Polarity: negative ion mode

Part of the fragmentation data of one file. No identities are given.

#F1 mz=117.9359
70.2852 = 13.2
87.5409 = 2.7
100.9261 = 100.0

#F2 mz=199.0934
70.0313 = 6.9
78.9587 = 7.6
98.9568 = 11.3
114.9512 = 10.2
125.8732 = 8.5
142.9464 = 15.9
162.8391 = 100.0
164.8361 = 83.0

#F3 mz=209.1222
59.0131 = 64.4
69.8989 = 62.9
78.9587 = 58.6
102.8785 = 11.3
124.8909 = 16.3
127.8699 = 100.0
129.8670 = 42.8
146.0815 = 33.9
149.1008 = 55.3
164.8356 = 13.7
165.8447 = 9.5
179.9092 = 8.7

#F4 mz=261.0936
78.9588 = 34.7
96.9696 = 100.0

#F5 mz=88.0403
60.9925 = 1.6
75.0948 = 0.6
88.0404 = 100.0

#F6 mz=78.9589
69.7162 = 6.0
78.9589 = 100.0

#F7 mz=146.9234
64.5967 = 21.9
70.3253 = 100.0
75.5497 = 22.0
80.5719 = 24.2
83.2314 = 23.7
88.4488 = 22.0
103.7928 = 20.4

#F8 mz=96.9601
78.9590 = 92.3
79.9573 = 3.6
96.9601 = 100.0

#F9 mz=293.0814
78.1122 = 80.2
81.8989 = 79.0
274.8811 = 100.0
275.8811 = 94.9

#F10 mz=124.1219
65.0229 = 2.5
79.9569 = 2.8
96.9600 = 100.0
124.1219 = 13.5

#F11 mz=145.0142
54.3919 = 20.4
55.3542 = 19.0
60.2002 = 20.2
65.7762 = 20.3
70.0918 = 100.0
126.5324 = 18.7

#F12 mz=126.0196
51.8160 = 7.7
69.8365 = 57.9
75.7451 = 7.7
76.5061 = 8.5
80.5465 = 7.2
82.0296 = 100.0
90.9495 = 7.4
99.6694 = 9.7
120.3584 = 7.5

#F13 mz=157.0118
89.0244 = 100.0
99.9257 = 8.1
100.9258 = 21.7
129.0044 = 2.4

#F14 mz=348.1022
50.0376 = 8.9
60.8891 = 8.8
70.8792 = 48.8
127.9613 = 8.3
157.8651 = 8.5
168.9622 = 100.0
196.9937 = 64.0
268.9454 = 8.6
276.0794 = 26.8
304.1125 = 48.3
348.1017 = 74.4

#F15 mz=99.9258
69.8727 = 3.5
83.9309 = 0.5
99.9257 = 100.0

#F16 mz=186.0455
71.0135 = 6.6
99.9257 = 14.3
114.0244 = 45.8
115.0208 = 100.0
141.9362 = 8.3
186.0456 = 51.8

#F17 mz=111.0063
61.7347 = 17.7
67.2029 = 18.8
70.2418 = 100.0
82.1163 = 17.9
97.9309 = 26.9

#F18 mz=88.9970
63.2221 = 18.5
70.2651 = 100.0

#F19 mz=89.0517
61.8536 = 7.4
61.8827 = 6.5
69.1654 = 100.0
70.5828 = 9.3
85.7737 = 7.2

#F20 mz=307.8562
124.1492 = 93.6
130.1584 = 100.0
168.9159 = 100.0
258.8959 = 90.7

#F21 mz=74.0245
50.5060 = 3.6
53.0409 = 4.3
66.7238 = 3.8
69.9855 = 18.4
74.0245 = 100.0

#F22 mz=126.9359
59.8307 = 18.0
61.5722 = 17.8
63.6164 = 16.1
70.1941 = 100.0
81.7437 = 18.0
117.9131 = 16.8

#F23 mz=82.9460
50.0443 = 17.0
63.0106 = 17.2
70.0945 = 100.0
82.9457 = 75.4

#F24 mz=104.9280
51.2467 = 38.9
66.9549 = 33.5
70.6931 = 100.0
82.1627 = 36.6
104.9279 = 37.6

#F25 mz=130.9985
51.1136 = 15.0
51.2585 = 14.7
62.8574 = 15.0
66.0181 = 14.5
70.0187 = 100.0
83.5876 = 14.0
89.1806 = 13.2
105.8189 = 15.8

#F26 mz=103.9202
50.2808 = 4.4
70.3712 = 16.7
75.7233 = 4.2
103.9205 = 100.0

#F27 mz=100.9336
71.6917 = 1.2
83.9308 = 2.1
100.9336 = 100.0

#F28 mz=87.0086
51.0257 = 12.5
51.9373 = 13.5
59.0055 = 12.6
64.0042 = 13.5
65.9713 = 11.0
69.9097 = 100.0
69.9878 = 16.3
70.0253 = 17.6
71.0154 = 39.1
73.9350 = 12.2
87.0084 = 78.8

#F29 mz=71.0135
54.7918 = 2.1
61.9099 = 2.3
71.0133 = 100.0

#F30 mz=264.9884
69.9917 = 3.2
96.9601 = 100.0
121.9996 = 3.4
165.0057 = 11.5
167.0211 = 3.7
246.9419 = 2.1
